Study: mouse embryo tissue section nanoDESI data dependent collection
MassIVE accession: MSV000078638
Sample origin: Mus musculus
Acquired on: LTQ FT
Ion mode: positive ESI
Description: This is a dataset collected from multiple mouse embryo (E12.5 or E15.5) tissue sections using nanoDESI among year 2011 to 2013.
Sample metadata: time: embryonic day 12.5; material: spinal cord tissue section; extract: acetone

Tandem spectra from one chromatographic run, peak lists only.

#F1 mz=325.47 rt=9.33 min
266.12 999
267.07 942
237.21 866
307.14 816
247.20 811
265.17 764
306.16 697
176.21 609
236.31 599
194.07 584
251.16 574
268.26 555
279.14 552
223.10 533
192.17 516
207.03 491
210.24 484
250.11 464
208.13 449
253.14 429
209.26 421
252.12 414
308.22 376
193.23 368
200.30 365
280.22 341
186.13 333
166.10 318
185.50 315
151.07 291
264.24 265
214.16 264
197.09 257
170.09 250
249.14 250
182.10 243

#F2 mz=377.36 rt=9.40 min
319.13 999
229.93 704
331.21 527
246.11 524
207.09 496
265.04 326
264.13 310
234.21 290
332.14 261
333.21 237
317.21 232
320.21 230
318.11 229
262.13 227
299.25 222
186.10 204
232.06 200
208.12 197
339.04 189
304.12 187
359.06 173
247.13 158
178.14 144
287.06 139
223.04 135
360.18 135
249.09 131
266.10 128
192.15 126
204.10 124
250.13 118
288.09 114
305.15 113
209.07 111
248.15 110
135.12 109

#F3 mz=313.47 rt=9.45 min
202.08 999
255.11 146
186.10 140
235.32 132
254.17 130
271.31 102
253.13 89
239.21 78
294.20 78
296.11 78
295.19 76
216.12 75
224.13 70
238.10 65
188.05 63
237.15 62
201.41 53
210.30 52
166.07 52
215.22 50
269.30 49
256.11 47
151.20 44
167.10 44
274.93 43
267.06 43
116.20 40

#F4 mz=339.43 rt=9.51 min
192.09 999
207.08 890
280.16 736
208.10 705
186.11 682
265.12 663
281.13 648
234.11 630
322.10 551
251.21 501
191.08 456
321.11 431
226.14 419
261.01 392
223.14 371
279.34 343
320.22 338
167.09 319
237.11 287
235.20 283
293.21 277
295.14 274
309.24 269
264.14 263
267.19 261
266.12 260
224.15 233
169.17 217
170.15 193
166.39 179
225.20 173
263.09 144
249.24 141
239.35 139
240.26 135
193.08 134

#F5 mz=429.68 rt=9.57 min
355.04 999
317.26 863
350.93 770
280.15 655
298.12 582
369.22 544
371.30 539
264.14 445
370.25 412
296.21 401
246.04 400
339.06 394
301.01 393
223.09 391
353.98 390
202.07 387
356.01 385
207.15 374
289.28 366
412.18 352
282.09 334
372.10 327
150.99 312
411.10 306
385.15 300
281.12 287
302.04 287
393.01 284
242.09 284
318.01 280
276.08 279
340.25 274
341.20 242
260.11 239
391.33 233
312.92 232

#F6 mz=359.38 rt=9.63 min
313.21 999
201.96 474
255.10 360
261.22 356
301.13 311
246.03 310
196.13 301
246.99 282
302.20 257
323.07 228
314.15 222
281.26 208
207.02 206
213.14 188
300.22 181
341.26 176
230.04 172
232.06 170
186.05 164
191.21 156
342.31 155
248.13 146
223.07 133
245.39 125
340.17 123
312.54 116
210.08 111
204.11 104
287.28 96
299.27 94
283.11 93
225.06 93
228.22 92
225.97 92
256.19 91
315.16 85

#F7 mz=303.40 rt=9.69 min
231.16 999
246.10 836
191.12 759
176.22 618
192.19 590
244.18 570
245.13 469
243.15 446
259.19 381
225.17 360
286.18 266
285.24 251
256.22 244
162.25 219
284.22 192
190.47 187
156.19 182
214.05 171
178.29 166
230.06 153
113.02 140
202.17 139
167.01 139
212.22 127
260.18 122
206.18 121
232.09 117
275.26 115
204.14 114
140.24 113
229.17 110
151.17 108
266.10 107
247.31 98
205.37 96
258.40 91

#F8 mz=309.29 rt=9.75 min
166.15 999
250.15 462
251.13 336
291.14 240
290.13 213
221.25 200
249.20 191
237.19 164
180.10 155
195.99 147
235.08 135
292.25 128
234.08 115
135.20 113
231.26 112
167.18 112
236.09 112
263.18 105
188.13 103
192.16 100
211.06 98
252.10 92
182.05 85
176.10 84
175.24 83
264.10 80
193.21 80
277.22 79
264.99 78
210.13 77
262.33 76
197.07 75
178.12 71
248.19 68
220.27 66
194.11 65

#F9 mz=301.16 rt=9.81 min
255.14 999
242.16 556
154.19 539
243.13 515
223.09 406
282.22 382
231.16 363
170.16 329
226.08 317
167.11 237
241.12 211
283.12 209
222.17 180
188.06 168
256.21 151
244.09 144
197.22 135
162.28 132
186.20 124
116.21 112
169.05 108
257.14 105
245.19 104
136.26 104
284.13 95
112.90 94
202.25 92
213.18 91
173.26 88
166.24 86
240.22 74
204.30 73
212.15 72
272.17 70
114.98 70
182.02 70

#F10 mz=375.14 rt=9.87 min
339.01 999
246.12 740
207.05 671
201.96 665
204.04 662
263.01 571
317.13 492
151.14 474
316.16 465
260.17 401
264.09 392
303.22 370
314.10 364
244.14 352
318.15 315
262.03 312
223.01 286
230.11 286
243.14 285
296.09 285
331.18 277
242.13 273
208.10 271
247.05 269
356.12 269
228.12 267
249.12 253
232.16 241
186.15 230
261.16 230
259.18 230
257.87 224
357.19 212
210.11 212
248.15 206
299.16 204

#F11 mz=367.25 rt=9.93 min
349.18 999
204.09 520
201.92 377
348.31 297
309.14 280
350.16 267
323.08 265
180.15 263
307.12 243
196.12 237
279.26 225
277.04 212
242.11 211
251.11 209
223.17 195
186.05 194
255.17 182
289.14 154
254.10 147
248.15 142
252.03 139
208.18 135
308.07 134
226.13 132
292.10 131
321.17 128
239.00 120
166.05 119
182.20 119
293.07 115
291.22 111
154.10 107
235.13 105
236.09 105
295.24 104
209.08 104

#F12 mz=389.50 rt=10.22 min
202.07 999
242.01 945
331.16 773
262.07 602
226.14 410
246.20 403
277.21 379
345.08 361
170.10 355
229.97 343
257.90 331
311.23 319
344.09 316
276.34 315
371.32 300
261.08 280
278.00 264
332.20 249
346.09 249
186.10 229
204.14 213
208.92 213
315.07 198
330.21 196
167.17 196
317.12 182
192.30 168
243.18 165
343.32 162
359.34 161
237.19 155
370.21 153
191.08 151
190.37 151
316.09 148
236.09 142

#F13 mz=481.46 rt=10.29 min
364.88 999
348.95 813
368.04 597
407.18 579
354.06 566
406.36 527
422.19 463
202.09 456
423.18 420
444.90 389
333.02 363
463.24 354
296.18 335
462.12 332
390.98 329
421.25 324
437.25 323
353.00 319
223.12 283
369.14 280
370.03 275
435.18 256
436.12 227
434.26 216
226.02 216
379.34 210
424.27 205
348.29 198
337.95 197
403.50 197
393.48 190
362.10 182
446.00 181
381.14 172
251.16 168
284.23 168

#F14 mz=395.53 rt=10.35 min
377.18 999
264.20 680
232.15 594
335.25 429
321.28 350
279.18 311
336.20 305
226.08 289
349.14 277
241.98 267
365.26 257
378.14 253
317.26 248
247.79 248
337.21 239
246.16 228
265.17 216
280.13 211
249.03 209
376.14 209
283.04 207
202.10 205
322.07 199
348.11 191
262.02 191
319.57 185
281.37 184
207.21 179
209.09 178
284.11 172
305.06 160
275.91 159
320.35 158
363.21 157
192.06 154
208.07 151

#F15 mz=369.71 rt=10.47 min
207.11 999
223.02 620
291.23 536
311.20 422
296.20 382
309.23 346
351.09 291
202.05 286
281.14 252
310.30 237
222.10 208
241.16 200
242.07 184
254.17 183
295.36 178
253.02 165
258.09 137
333.07 127
323.21 126
312.12 117
206.22 107
352.23 105
204.03 104
224.05 102
263.10 97
250.19 90
185.50 89
325.12 89
226.23 88
196.29 87
256.98 85
244.21 84
350.27 76
280.18 76
267.16 75
186.18 75

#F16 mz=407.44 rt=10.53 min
363.26 999
349.11 927
389.18 567
275.12 518
335.18 487
348.32 472
333.13 437
276.02 410
223.10 362
347.37 352
201.97 333
280.18 302
377.26 301
305.32 287
361.22 286
331.20 280
291.25 277
279.06 253
319.33 250
346.64 211
388.13 197
296.16 195
332.37 189
316.75 188
261.17 180
231.18 179
259.04 168
390.27 167
277.15 161
260.08 161
207.09 155
334.21 149
295.37 148
362.16 136
242.13 136
294.43 135

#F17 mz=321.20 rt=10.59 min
208.05 999
245.86 902
192.02 729
262.10 569
201.99 556
303.20 537
263.10 525
178.19 479
204.07 469
230.03 465
151.07 436
302.16 400
210.13 320
209.02 318
261.07 269
243.10 263
276.12 254
264.16 254
242.07 251
249.21 251
277.15 237
167.09 230
223.11 228
248.11 221
207.16 206
185.99 201
246.94 183
241.03 178
193.12 175
180.23 169
166.15 152
231.13 150
304.16 132
260.04 118
222.12 117
179.56 109

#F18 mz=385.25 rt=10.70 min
223.00 999
202.00 354
367.08 322
166.28 306
307.09 277
327.31 267
306.14 218
222.21 190
253.17 188
368.03 178
274.07 163
326.50 161
365.96 158
260.17 155
273.10 152
254.34 147
311.18 143
309.23 140
348.99 137
310.13 136
269.08 131
287.11 127
186.15 127
340.11 123
272.21 119
242.20 117
341.07 111
324.24 111
241.22 107
297.10 103
270.35 102
116.27 102
225.99 100
196.11 99
185.43 96
170.20 93

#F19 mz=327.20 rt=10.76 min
202.08 999
212.22 643
180.10 575
249.15 523
268.19 400
208.04 326
185.98 322
269.20 314
196.13 293
253.07 261
309.14 218
267.15 204
251.29 193
248.01 192
116.30 189
194.17 179
290.90 176
283.08 169
308.21 164
239.22 153
238.15 153
252.16 127
214.10 125
266.24 123
281.18 121
270.20 118
181.12 117
223.25 112
211.21 110
210.15 107
310.25 106
255.16 102
200.24 100
207.32 99
209.04 98
179.37 94

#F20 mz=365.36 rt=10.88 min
201.96 999
275.08 526
221.15 345
347.19 277
307.25 267
207.18 210
253.02 208
274.45 166
306.12 153
305.41 151
246.03 150
250.19 140
196.01 139
321.38 129
223.16 127
287.03 123
179.90 116
290.30 115
348.20 114
320.38 113
203.16 111
293.31 105
222.17 99
210.00 96
346.34 94
332.29 91
319.35 89
273.50 85
236.95 81
239.19 78
289.27 78
194.21 74
211.12 73
265.24 73
318.37 72
329.06 70

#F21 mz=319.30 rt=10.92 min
275.12 999
241.15 780
207.07 477
261.11 358
208.07 354
192.05 304
260.10 272
246.01 263
262.22 220
201.84 199
231.10 156
302.21 155
301.14 151
276.24 150
273.37 145
204.08 144
274.17 121
259.04 111
178.15 104
221.17 98
217.17 95
300.13 94
193.20 86
167.14 84
176.19 83
187.33 79
188.17 79
230.05 69
206.04 65
220.25 65
247.21 63
166.06 60
180.22 55
190.90 54
186.24 53
243.17 52

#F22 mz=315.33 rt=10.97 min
203.88 999
237.14 910
201.97 838
255.18 837
236.40 543
296.28 530
176.17 449
256.25 423
257.10 397
297.17 339
167.08 336
258.23 314
216.13 304
184.17 271
135.09 265
116.23 261
240.23 260
170.16 241
215.19 239
242.11 232
186.08 232
245.21 218
270.44 217
196.18 215
190.28 213
169.15 199
272.26 195
188.22 186
243.19 176
269.12 153
268.03 144
211.09 138
259.13 132
199.16 129
271.51 126
238.37 126

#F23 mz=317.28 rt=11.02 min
170.17 999
186.04 630
239.32 558
259.19 557
202.05 324
258.31 243
204.01 234
238.63 219
274.22 217
260.17 209
176.13 206
273.14 200
242.12 166
299.25 164
192.08 151
272.15 142
207.17 128
154.36 117
178.15 109
257.22 105
190.13 99
271.17 89
244.16 81
205.14 81
167.11 75
201.25 73
166.12 72
169.07 72
300.31 70
220.19 65
298.13 64
256.16 63
180.15 62
206.14 59
245.20 59
116.36 58

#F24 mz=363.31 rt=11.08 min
319.20 999
305.09 410
275.24 410
317.22 278
304.15 276
223.01 249
291.23 246
231.16 221
207.10 218
345.20 211
192.06 200
251.09 191
210.13 182
303.13 181
344.13 180
320.23 174
306.13 172
235.08 151
216.03 147
232.16 146
289.11 145
236.00 144
220.13 137
261.13 132
287.08 129
290.21 128
318.30 125
221.96 123
264.22 118
191.17 116
333.28 115
234.16 110
194.22 107
217.02 100
266.17 99
250.09 99

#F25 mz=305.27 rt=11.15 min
192.08 999
246.13 615
247.14 504
286.09 397
287.14 372
193.17 270
248.21 268
288.22 261
178.14 256
261.11 242
166.14 179
227.25 174
222.16 161
232.10 158
162.28 125
186.13 123
206.15 116
164.23 114
207.10 113
214.07 108
260.11 105
244.96 103
191.12 102
176.22 102
229.29 95
194.17 86
259.28 85
235.16 83
233.16 83
231.12 80
230.17 78
188.15 75
173.19 74
177.35 73
244.16 73
212.34 72

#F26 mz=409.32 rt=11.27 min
296.05 999
246.05 728
391.15 469
280.12 467
202.03 461
363.97 421
262.15 420
223.16 310
349.24 296
351.19 290
335.13 266
298.02 252
296.98 235
281.08 225
319.00 216
350.17 209
261.31 206
309.35 198
390.07 185
275.97 182
362.47 180
365.22 171
210.06 166
331.33 163
337.15 160
333.15 151
277.21 147
265.17 141
379.31 141
226.19 140
279.31 135
247.19 135
277.94 127
321.18 125
348.44 120
303.06 120

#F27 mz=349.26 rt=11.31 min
202.08 999
259.02 225
207.08 179
291.12 157
186.12 156
222.10 139
234.07 128
236.05 121
220.12 120
331.26 119
304.15 117
229.85 108
290.12 107
180.17 106
305.21 97
277.24 94
208.17 87
276.13 83
235.25 83
330.11 77
275.16 73
273.02 73
289.23 71
201.41 68
303.40 66
250.37 64
237.13 62
288.12 55
193.10 53
221.15 51
196.17 50
232.21 48
151.15 43

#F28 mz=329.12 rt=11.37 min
251.16 999
201.92 836
250.25 483
271.23 304
270.12 304
185.14 302
196.20 280
283.20 260
229.07 245
116.28 220
203.95 209
186.18 180
210.05 158
217.10 155
197.01 151
213.12 148
253.08 146
255.06 140
166.21 126
216.20 125
311.25 121
254.12 116
310.20 115
176.09 113
269.05 112
272.18 109
170.11 108
181.22 107
230.19 105
182.15 103
194.07 97
209.14 97
284.09 94
249.38 94
211.15 92
180.14 89

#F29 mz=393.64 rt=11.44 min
281.05 999
282.09 942
207.08 842
250.16 744
335.08 682
246.11 681
223.12 628
208.04 535
375.29 510
202.01 493
357.11 478
321.25 477
320.15 460
319.07 456
333.20 406
355.10 406
303.19 380
336.09 378
169.04 349
265.06 345
347.25 317
264.34 300
334.13 292
275.13 292
278.04 285
279.93 282
332.58 273
349.20 270
262.09 253
247.08 241
348.20 241
376.29 233
363.17 213
305.37 212
248.09 210
268.13 194

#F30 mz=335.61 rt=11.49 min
201.96 999
207.05 909
204.12 892
277.15 708
223.05 548
261.13 505
317.11 503
188.18 486
275.13 338
305.20 319
263.21 314
192.15 302
278.19 293
262.07 273
260.01 265
257.10 254
276.13 254
289.30 223
207.96 213
235.29 199
288.23 198
237.19 186
166.16 186
246.10 182
318.31 172
196.23 169
167.10 160
303.15 156
259.11 153
203.09 151
245.04 142
291.14 134
222.37 127
176.21 127
292.22 122
216.21 118

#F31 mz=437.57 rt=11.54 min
377.20 999
419.35 966
364.03 957
376.50 763
223.09 726
308.85 661
378.13 631
379.13 606
365.22 545
305.18 533
296.07 530
418.19 516
363.08 466
349.14 463
280.04 449
310.01 423
322.14 419
291.17 414
325.00 414
319.28 401
380.11 397
392.39 379
335.21 372
303.06 362
361.16 362
265.11 345
226.14 340
186.15 321
347.12 307
304.14 304
391.40 299
275.03 299
393.28 293
305.96 289
321.12 280
362.05 272

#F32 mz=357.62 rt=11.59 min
210.05 999
208.11 926
226.06 899
186.04 850
279.10 775
246.00 719
299.17 663
223.14 657
202.10 586
311.28 454
245.08 369
340.09 351
229.20 331
192.19 326
242.18 322
339.19 319
204.09 311
300.14 286
194.09 264
283.01 246
298.19 237
230.08 230
281.96 222
225.06 188
207.17 182
314.19 171
313.21 168
113.08 166
243.13 166
211.16 162
257.12 161
239.97 149
338.40 149
209.13 149
188.05 148
297.14 146

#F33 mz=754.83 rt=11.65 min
695.35 999
571.39 292
696.42 271
572.44 81

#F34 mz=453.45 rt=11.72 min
393.14 999
435.19 988
379.06 729
394.17 654
201.95 620
377.00 611
321.24 527
363.17 521
326.96 515
207.13 506
309.22 502
380.07 470
434.18 467
341.07 464
396.22 435
266.12 434
337.16 431
281.27 414
322.19 407
375.36 404
291.03 395
339.93 373
378.09 371
223.23 347
407.15 328
305.12 323
395.05 309
297.23 307
290.00 299
306.22 284
265.12 281
226.09 276
415.14 275
296.09 268
408.93 263
324.13 262

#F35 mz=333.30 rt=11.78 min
186.09 999
201.93 940
287.14 364
275.13 353
220.21 190
288.08 169
274.18 149
240.34 137
180.13 135
276.06 125
289.14 111
170.14 111
315.21 98
207.14 92
206.17 91
192.15 85
314.14 82
204.06 76
218.27 76
316.35 74
254.09 72
243.11 72
273.16 67
221.05 53
261.21 52
191.06 49
259.33 49
222.20 49
258.17 47
255.13 46
178.17 45
208.06 45
242.44 41
217.17 41
231.13 40

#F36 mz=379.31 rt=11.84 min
301.25 999
321.15 330
361.28 245
305.19 229
210.05 212
208.05 209
235.19 194
333.14 167
264.22 161
232.00 159
223.10 151
332.27 145
192.14 144
167.02 141
334.17 141
320.19 140
304.05 140
349.24 131
207.19 130
322.25 127
288.16 126
266.04 124
140.26 121
319.20 119
253.15 118
307.11 106
135.19 104
261.98 101
303.11 97
261.02 97
306.19 97
335.16 96
233.09 94
267.06 93
209.14 92
280.23 90

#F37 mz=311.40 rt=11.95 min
185.96 999
253.04 462
223.17 462
275.04 396
252.10 353
251.16 330
293.26 328
180.16 327
237.15 320
192.12 292
254.15 260
292.16 259
236.19 231
265.04 229
233.21 220
239.16 189
196.07 180
183.21 174
167.12 169
195.34 165
294.22 154
238.19 150
264.03 148
266.08 147
164.29 143
209.24 137
266.98 131
225.22 127
210.18 126
221.33 125
211.10 118
235.04 118
166.16 117
222.31 103
213.30 97
165.17 86

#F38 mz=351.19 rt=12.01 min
333.30 999
204.08 779
201.97 742
293.21 447
207.00 402
276.09 394
180.17 389
291.22 381
292.14 373
223.04 316
236.15 303
273.25 300
321.25 290
332.37 290
277.24 283
203.10 261
166.09 254
279.22 253
176.20 242
208.11 220
235.35 220
278.08 208
252.18 200
319.24 198
305.27 187
238.08 186
263.32 184
306.21 179
192.21 177
186.01 174
170.06 171
275.11 170
222.18 159
274.17 152
188.13 149
334.26 145

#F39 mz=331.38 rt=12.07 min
273.10 999
201.98 802
253.18 795
186.08 736
220.14 652
240.32 598
204.10 566
192.25 557
288.07 553
272.04 529
274.12 471
206.25 454
259.10 409
313.17 406
219.05 403
312.19 401
151.18 350
218.17 348
287.19 336
191.20 276
286.32 272
232.09 235
314.23 208
233.18 206
216.25 203
271.15 188
190.20 184
255.20 183
203.22 178
180.17 163
260.19 163
167.16 155
166.22 147
301.20 146
188.11 144
285.30 143

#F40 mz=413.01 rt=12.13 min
394.19 999
301.19 899
395.17 718
281.09 637
339.12 637
242.18 619
354.13 600
265.07 560
355.17 520
300.27 454
202.20 409
226.05 401
376.11 386
338.03 369
356.17 357
353.46 343
337.13 275
266.10 265
278.14 260
325.11 243
297.11 233
284.39 224
249.22 222
207.17 219
241.48 218
264.07 214
341.35 211
367.29 208
280.01 203
269.19 203
140.23 200
323.04 193
243.95 192
336.14 185
299.39 179
186.02 176
